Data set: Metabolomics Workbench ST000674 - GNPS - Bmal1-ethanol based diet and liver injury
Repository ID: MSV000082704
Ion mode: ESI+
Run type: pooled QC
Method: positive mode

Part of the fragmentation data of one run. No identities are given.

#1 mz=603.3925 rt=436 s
strong (>30%): 88.1115
medium (5-30%): 88.0774

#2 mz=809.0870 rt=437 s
strong (>30%): 184.0727 625.5178 749.5089 786.5981
medium (5-30%): 146.9818 185.0780 603.5242 626.5195 750.5041 782.5687 783.5639 787.5995 788.6061 809.0773
weak (<5%): 86.0974 124.9980 791.6488 805.9969 806.9877

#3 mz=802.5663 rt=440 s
strong (>30%): 184.0735 744.5891
medium (5-30%): 185.0763 385.2734 418.3070 661.5511 786.6142 792.6051
weak (<5%): 186.0784 219.1723 492.3412 508.2762 540.3810 742.5544 743.5021 749.4993 759.4958 759.5449 774.5955 775.6162 784.5741 792.5629 796.6382

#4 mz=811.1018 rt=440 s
strong (>30%): 184.0736
medium (5-30%): 786.5981 787.6080 808.5828 809.5858 811.0963
weak (<5%): 125.0005 185.0768 750.5153

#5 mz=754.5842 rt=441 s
strong (>30%): 361.2726 362.2775 363.2787 393.2941 613.5481
medium (5-30%): 392.2929 394.2977 485.2870 612.5444 736.5523
weak (<5%): 203.1785 307.3004 308.3025 486.2895 611.5411

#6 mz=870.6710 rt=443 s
strong (>30%): 812.6141
medium (5-30%): 184.0730 870.6667

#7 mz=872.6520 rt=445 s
strong (>30%): 814.6208 872.6535
medium (5-30%): 184.0725 813.6168
weak (<5%): 185.0762 219.1742 785.6475

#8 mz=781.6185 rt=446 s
strong (>30%): 781.6151
medium (5-30%): 598.5533 640.5717 722.5449
weak (<5%): 184.0729

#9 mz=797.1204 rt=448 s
strong (>30%): 184.0728
medium (5-30%): 781.6154
weak (<5%): 124.9996 185.0761 655.5640 656.5659 722.5392 748.5647 759.6356 763.6028 785.5882 785.6520 786.6017

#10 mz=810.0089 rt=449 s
strong (>30%): 184.0731 785.6522 791.6608 807.6346
medium (5-30%): 262.2556 611.5995 624.5689 626.5212 626.5779 628.5955 629.6083 650.5758 748.5699 749.5581 750.5192 750.5631 774.5799 784.5847 785.5961 786.6060 786.6544
weak (<5%): 185.0750 263.2582 264.2671 265.2710 604.5376 625.5177 625.5760 647.6152 749.5053 751.5179 751.5386 775.5237 775.5930 781.5994 785.5643

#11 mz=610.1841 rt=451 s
strong (>30%): 355.0688 575.4994 610.1806
medium (5-30%): 221.0848 267.0006 281.0515 311.2601 313.2739 337.2751 400.9861
weak (<5%): 73.0515 147.0659 207.0268 207.0400 265.0185 265.2403 326.9676 339.2833 339.2982 371.0977 415.0322 489.0583 577.1205 593.5179

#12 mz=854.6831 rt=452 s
strong (>30%): 796.6191
medium (5-30%): 184.0730

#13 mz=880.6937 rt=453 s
strong (>30%): 822.6330
medium (5-30%): 184.0742 880.6890
weak (<5%): 763.5971 763.6277

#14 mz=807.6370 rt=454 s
strong (>30%): 807.6309
medium (5-30%): 624.5676 748.5587
weak (<5%): 184.0735

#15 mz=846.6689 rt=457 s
strong (>30%): 788.6154
medium (5-30%): 184.0733

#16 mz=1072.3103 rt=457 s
strong (>30%): 1072.3054
medium (5-30%): 355.0695 371.1009 429.0874 445.1199 1037.2627
weak (<5%): 207.0342 221.0839 223.0604 266.9974 281.0490 295.1099 297.0826 341.0167 415.0297 503.1070 519.1359 577.1267 788.6080 799.1931

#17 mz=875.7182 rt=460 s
strong (>30%): 788.6156
medium (5-30%): 184.0735
weak (<5%): 817.6382

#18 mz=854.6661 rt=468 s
strong (>30%): 796.6195 854.6667
medium (5-30%): 184.0732
weak (<5%): 671.6106 778.6671 794.6000 794.6356 795.5229 795.6021 824.6178

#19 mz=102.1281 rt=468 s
strong (>30%): 60.0484 102.1294
medium (5-30%): 58.0681 60.0848 74.0983
weak (<5%): 57.0730 72.0829

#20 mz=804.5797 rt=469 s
strong (>30%): 184.0733 385.2737 420.3272 621.4828 663.5656 745.4763 746.6093
medium (5-30%): 185.0767 413.2691 414.2756 491.4095 599.4900 599.5208 603.5430 745.5927 761.5254 761.5505 763.5791 768.5357 769.6385 787.5754 787.6130 788.6183 796.6279 799.6720 800.6863
weak (<5%): 335.3322 751.4973 760.5528 786.5804

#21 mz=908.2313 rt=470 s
strong (>30%): 908.2432
medium (5-30%): 281.0526 341.0217 355.0716 371.1038 429.0912 445.1177 849.6536
weak (<5%): 147.0670 223.0648 267.0000 297.0781 355.0939 373.0759 519.1343 521.1211 575.5111 578.5132 783.3062 849.6315 850.6061 850.6412 850.6611 854.7625

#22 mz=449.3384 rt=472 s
strong (>30%): 59.0637 419.3130 449.3360
medium (5-30%): 162.9474 410.3055 419.8072
weak (<5%): 84.0818 86.0972 184.0744 222.0180 250.2520 262.2563 350.3569 410.8081 431.2383

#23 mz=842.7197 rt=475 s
strong (>30%): 184.0729 784.5828 786.5913
medium (5-30%): 185.0760 604.6058 766.6487 783.5404 824.7175
weak (<5%): 125.0007 186.0791 680.6581 766.6210 782.6236 810.6808 824.6884 835.6735

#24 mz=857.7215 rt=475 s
strong (>30%): 799.6635
medium (5-30%): 184.0726 857.7138
weak (<5%): 185.0738 674.5195 774.5380 781.6609 798.6407 799.5889

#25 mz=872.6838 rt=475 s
strong (>30%): 184.0721 814.6388 814.6888
medium (5-30%): 813.6923
weak (<5%): 185.0753 577.5441 601.5237 813.5471 813.5729 813.6338

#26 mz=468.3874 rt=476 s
strong (>30%): 283.1726 468.3901
medium (5-30%): 89.0595 133.0877 177.1148 451.3592 451.3680
weak (<5%): 221.1385

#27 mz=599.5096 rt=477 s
strong (>30%): 599.5123
medium (5-30%): 59.0642 313.2817
weak (<5%): 231.0956

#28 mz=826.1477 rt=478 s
strong (>30%): 184.0726 814.6873 826.1496
medium (5-30%): 185.0761 654.6118 767.5754 777.6013 778.6031 779.6177 813.6909 815.6442 815.6862 816.6845
weak (<5%): 162.9588 186.0773 613.6271 616.6079 630.6268 652.6077 653.5975 653.6198 766.5261 766.5508 766.5762 776.5922 779.5877 796.6130 796.6310 807.6858 810.5966 816.6475 816.7168 820.6584 821.1469

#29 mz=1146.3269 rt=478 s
strong (>30%): 1146.3267
medium (5-30%): 355.0705 371.1021 429.0901 445.1206 503.1078 1111.2845
weak (<5%): 221.0846 223.0637 266.9984 281.0508 295.1022 297.0826 341.0191 415.0372 519.1366 577.1230 651.1388 889.2205 1095.2579

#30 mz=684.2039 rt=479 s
strong (>30%): 429.0889 684.2024
medium (5-30%): 221.0862 341.0186 355.0699
weak (<5%): 73.0490 147.0657 207.0320 223.0650 266.9995 281.0524 295.1044 324.9904 326.9696 400.9854 475.0017 489.0548 682.0122

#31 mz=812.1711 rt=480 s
strong (>30%): 184.0731 787.6705 788.6724 809.6468 810.6507 812.1632
medium (5-30%): 626.5894 627.5876 628.5992 652.6000 653.6182 750.5754 751.5759 752.5664 776.5843 777.5895 793.6708 794.6702
weak (<5%): 125.0022 185.0769 613.6119 626.5574 627.5710 628.5759 629.5783 631.6122 653.5759 654.5979 751.5305 752.6086 753.5994 777.5344 788.6144 808.5694 809.9847 810.5977

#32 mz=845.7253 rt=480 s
strong (>30%): 787.6656
medium (5-30%): 184.0731 845.7178
weak (<5%): 758.5676 787.5873

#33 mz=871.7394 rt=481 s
strong (>30%): 813.6827
medium (5-30%): 184.0729 871.7332
weak (<5%): 795.6719 813.6131

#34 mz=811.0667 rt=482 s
strong (>30%): 184.0728 627.5877 751.5793
medium (5-30%): 262.2522 626.5844 630.6153 750.5870 792.6743
weak (<5%): 605.5464 612.6055 751.5145

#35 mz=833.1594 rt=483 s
strong (>30%): 833.1564
medium (5-30%): 774.6357
weak (<5%): 184.0736 390.3777 517.8657 612.6040 613.6129 630.6156 631.6217 631.6422 649.5086 650.5893 746.6088 766.5494 773.4979 773.5700 774.5242 774.5785 775.6417 775.6743 777.5813 792.5534 793.5522 797.6553 803.6002 803.6246 803.6641 809.6476 810.6192 830.5026

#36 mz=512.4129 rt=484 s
strong (>30%): 327.1965 512.4154
medium (5-30%): 89.0606 133.0836 177.1091 495.3784
weak (<5%): 221.1373 510.8177

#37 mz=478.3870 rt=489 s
strong (>30%): 88.1133 478.3928
medium (5-30%): 418.3197 426.3225
weak (<5%): 418.3490

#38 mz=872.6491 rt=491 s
strong (>30%): 814.6850 872.6497
medium (5-30%): 184.0727 813.5726
weak (<5%): 185.0753 667.6007 689.5866 796.6650 813.6835

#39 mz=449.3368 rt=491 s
strong (>30%): 59.0632 449.3427
medium (5-30%): 418.8342 419.3265
weak (<5%): 410.3293

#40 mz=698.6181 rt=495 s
strong (>30%): 369.3528 698.6094
medium (5-30%): 295.2271 313.3063 370.3490 663.5787
weak (<5%): 147.1171 149.1330 161.1338 163.1462 175.1541 189.1652 215.1868 243.2121 287.2674 294.2151 309.0393 312.3003 368.3349 370.3652 371.3547 371.3750 439.3804 663.5518 681.4094
